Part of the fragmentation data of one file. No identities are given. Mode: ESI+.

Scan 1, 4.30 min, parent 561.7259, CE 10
64.038;1
210.856;1
561.725;100

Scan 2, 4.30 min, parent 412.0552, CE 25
152.070;10
208.028;80
226.038;80
250.038;37
262.038;17
278.033;100
290.033;8
296.044;19
304.049;26
306.028;84
324.039;29
330.028;9
366.050;12
384.060;24

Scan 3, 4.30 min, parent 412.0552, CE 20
152.070;9
208.028;42
226.038;45
250.038;20
278.033;53
296.044;10
304.049;27
306.028;94
324.039;37
330.028;11
348.039;10
366.049;40
384.060;100
385.064;10

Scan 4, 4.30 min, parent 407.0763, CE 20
208.028;61
226.038;57
250.038;28
262.038;12
278.033;74
296.044;13
304.049;29
306.028;100
307.031;8
324.039;36
330.028;11
348.039;8
366.049;24
384.060;55

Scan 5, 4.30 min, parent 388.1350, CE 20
152.070;100
153.073;5
328.103;5

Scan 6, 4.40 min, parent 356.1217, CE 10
333.967;2
356.121;100

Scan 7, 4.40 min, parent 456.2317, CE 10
414.270;1
456.231;100

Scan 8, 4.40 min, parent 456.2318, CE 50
98.097;7
118.086;8
154.086;52
155.089;6
172.097;26
192.079;16
193.082;10
194.076;76
200.137;21
254.148;7
285.142;9
328.184;100
329.188;9
456.232;43

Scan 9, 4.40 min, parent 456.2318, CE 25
172.097;2
192.079;2
193.082;1
194.076;7
285.139;1
289.176;1
328.184;3
414.270;1
456.231;100

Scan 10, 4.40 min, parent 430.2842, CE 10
429.282;1
429.770;2
430.284;100
430.619;2

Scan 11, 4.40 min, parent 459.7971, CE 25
102.091;34
154.086;19
171.113;4
172.097;41
197.128;4
263.160;9
288.192;4
290.207;9
302.207;5
342.202;53
343.205;7
374.252;11
433.265;12
459.797;100

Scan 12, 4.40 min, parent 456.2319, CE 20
172.097;1
192.079;1
193.082;1
194.076;3
328.184;1
414.269;1
456.231;100

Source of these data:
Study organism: Homo sapiens
Data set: Recurrent unidentified spectra of human plasma (consensus spectra)
